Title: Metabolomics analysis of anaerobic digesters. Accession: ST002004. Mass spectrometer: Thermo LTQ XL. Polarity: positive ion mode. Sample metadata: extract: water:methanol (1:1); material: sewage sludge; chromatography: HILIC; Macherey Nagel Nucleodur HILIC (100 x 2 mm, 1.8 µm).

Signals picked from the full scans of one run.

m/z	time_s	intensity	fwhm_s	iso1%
409.221	426	9.0e3	17	-
302.305	427	6.8e4	23	-
330.336	427	3.6e4	13	26
372.347	427	2.9e4	10	-
393.247	427	2.2e4	13	-
371.265	427	2.1e4	12	-
260.222	427	1.8e4	10	-
746.526	427	1.5e4	9	-
83.060	427	8.9e3	7	-
635.398	427	8.6e3	4	-
123.091	428	1.4e5	26	-
362.326	428	3.5e4	13	-
344.167	428	1.8e4	7	-
491.356	428	1.2e4	12	-
318.293	428	8.0e3	7	-
130.159	429	2.0e5	12	-
118.086	429	4.7e4	13	-
429.318	429	2.2e4	12	-
630.442	429	1.7e4	10	-
520.878	429	1.3e4	9	-
325.072	429	1.1e4	15	-
398.002	429	1.0e4	8	-
158.154	429	9.1e3	12	-
502.373	429	8.2e3	11	-
572.399	430	1.9e4	10	-
262.201	430	1.7e4	13	-
419.276	430	1.3e4	21	-
303.308	430	1.3e4	23	-
69.044	430	1.1e4	12	-
164.118	430	1.0e4	8	-
346.306	430	9.5e3	7	-
244.263	430	1.4e5	7	14
565.361	430	1.8e4	16	-
688.485	430	1.4e4	12	-
577.354	430	1.0e4	9	-
127.086	430	9.6e3	5	-
164.099	430	7.9e3	6	-
326.067	431	1.1e4	28	-
165.109	432	1.1e5	14	-
218.211	432	1.1e5	10	10
164.106	432	3.0e4	12	-
585.287	432	2.4e4	13	-
228.268	432	1.8e4	9	-
601.282	432	9.9e3	6	-
288.253	433	1.6e5	13	18
564.358	433	7.0e4	23	-
370.331	433	3.8e4	19	23
514.358	433	2.2e4	8	-
569.313	433	1.4e4	22	-
214.252	433	1.2e4	14	-
482.405	433	1.0e4	12	-
438.378	433	9.3e3	24	-
81.987	434	1.3e4	12	-
519.312	434	1.2e4	12	-
378.321	434	9.9e3	10	-
246.206	435	1.6e5	24	-
314.269	435	1.3e4	12	-
60.044	436	3.3e5	9	-
258.279	436	2.1e4	18	-
96.922	436	1.1e4	5	-
334.295	437	5.4e4	7	-
200.237	437	3.9e4	8	-
456.317	437	1.9e4	11	-
580.352	437	1.7e4	27	-
302.269	437	1.4e4	7	-
754.439	437	1.3e4	9	-
199.039	437	8.1e3	5	-
186.221	438	6.0e4	7	-
562.343	438	1.4e4	20	-
146.093	438	1.1e4	21	-
739.571	438	1.1e4	10	-
719.464	438	1.6e4	10	-
398.274	438	1.3e4	13	-
392.254	438	9.8e3	4	-
461.271	439	1.8e4	16	-
81.044	440	1.4e4	14	-
140.001	441	3.6e4	20	-
403.230	441	2.7e4	16	-
359.222	441	2.5e4	4	-
194.677	441	8.7e3	52	-
178.125	442	1.4e4	24	-
704.507	442	1.4e4	4	-
60.063	442	1.3e4	43	-
165.109	443	9.5e4	7	-
163.132	443	8.7e3	6	-
286.273	444	4.2e4	7	28
359.241	444	3.3e4	7	-
321.152	444	2.9e4	23	-
286.122	444	1.5e4	8	-
112.895	444	1.4e4	8	-
164.080	444	8.7e3	10	-
608.384	445	6.6e4	21	32
629.314	445	2.3e4	13	43
207.159	445	1.4e4	7	-
164.171	445	1.0e4	27	-
337.126	446	1.9e4	21	-
325.073	446	1.7e4	8	-
202.216	446	1.3e4	7	-
197.165	446	1.1e4	6	-
59.061	446	8.8e3	7	-
376.226	446	8.5e3	7	-
303.141	446	2.1e4	25	-
306.263	446	1.2e4	30	-
297.126	446	1.1e4	5	-
345.188	447	3.9e4	12	-
155.154	447	2.9e4	11	-
370.295	447	1.2e4	12	-
323.206	447	9.4e3	8	-
166.114	447	8.5e3	26	-
274.237	448	2.1e4	12	-
146.980	448	1.4e4	4	-
372.346	448	1.1e4	6	-
279.170	449	7.6e4	23	-
399.358	449	1.8e4	6	-
164.117	449	1.6e4	5	-
199.180	449	1.3e4	34	-
204.141	449	1.1e4	13	-
102.074	449	1.0e4	16	-
66.150	449	9.7e3	22	-
501.786	450	1.3e4	13	-
361.731	451	3.0e4	19	-
390.357	451	2.3e4	20	-
164.115	451	2.2e4	12	-
287.146	452	2.0e4	16	-
258.242	452	1.1e4	4	-
447.255	452	9.7e3	7	-
737.565	453	1.4e5	35	38
359.225	453	8.3e4	8	26
298.186	453	8.3e4	19	20
194.676	453	1.0e4	15	-
319.115	453	8.5e4	20	-
698.485	453	6.8e4	9	85
359.241	453	5.2e4	8	30
268.097	453	2.5e4	17	-
364.091	453	1.7e4	15	-
363.227	453	1.6e4	6	-
350.207	453	1.3e4	12	-
351.250	453	1.1e4	14	-
359.221	454	4.9e4	11	44
286.119	454	4.0e4	10	-
286.107	454	1.8e4	12	-
624.380	454	1.3e4	31	-
340.259	455	2.6e5	8	31
652.411	455	5.3e4	12	33
265.154	455	3.6e4	5	-
325.072	455	2.0e4	15	-
673.341	455	1.8e4	20	-
359.254	455	1.8e4	11	-
262.201	455	1.5e4	13	-
609.173	455	9.1e3	9	-
158.153	455	8.7e3	4	-
359.252	456	1.7e4	16	-
780.453	458	1.3e4	16	-
279.159	459	2.1e4	19	-
280.173	459	1.7e4	5	-
378.321	459	1.3e4	18	-
320.118	459	1.3e4	5	-
361.229	460	9.0e4	24	-
198.185	460	3.4e4	46	-
358.270	460	2.2e4	19	-
247.209	460	2.1e4	10	-
359.216	460	1.4e4	7	-
197.164	460	1.1e4	17	-
96.921	461	1.1e4	7	-
289.112	461	9.5e3	13	-
165.109	461	1.3e5	4	-
753.435	461	5.7e4	19	38
288.117	461	2.3e4	9	-
389.713	461	1.5e4	18	-
146.094	462	1.5e4	19	-
196.952	462	1.0e4	21	-
419.276	462	9.9e3	65	-
331.172	463	2.1e4	15	-
679.489	463	1.9e4	5	-
318.181	463	1.7e4	4	-
124.086	463	1.2e4	11	-
112.895	463	1.1e4	17	-
204.141	464	1.5e4	17	-
717.367	464	1.4e4	19	-
155.154	465	3.3e4	15	-
696.437	465	2.8e4	12	-
359.223	465	2.5e4	4	-
398.002	465	1.1e4	12	-
306.263	465	8.7e3	11	-
286.106	466	1.9e4	22	-
325.072	466	1.8e4	19	-
165.109	468	2.0e5	6	-
122.096	468	4.0e4	7	-
501.785	468	1.3e4	12	-
161.107	468	1.1e5	5	7
144.080	468	6.0e4	5	-
164.106	468	4.2e4	8	-
367.230	468	1.2e4	11	-
164.099	468	1.1e4	20	-
246.206	469	1.6e5	25	-
74.096	469	8.3e4	20	-
358.368	469	1.0e4	29	-
158.154	469	9.6e3	24	-
81.987	470	1.6e4	32	-
146.099	470	1.4e4	28	-
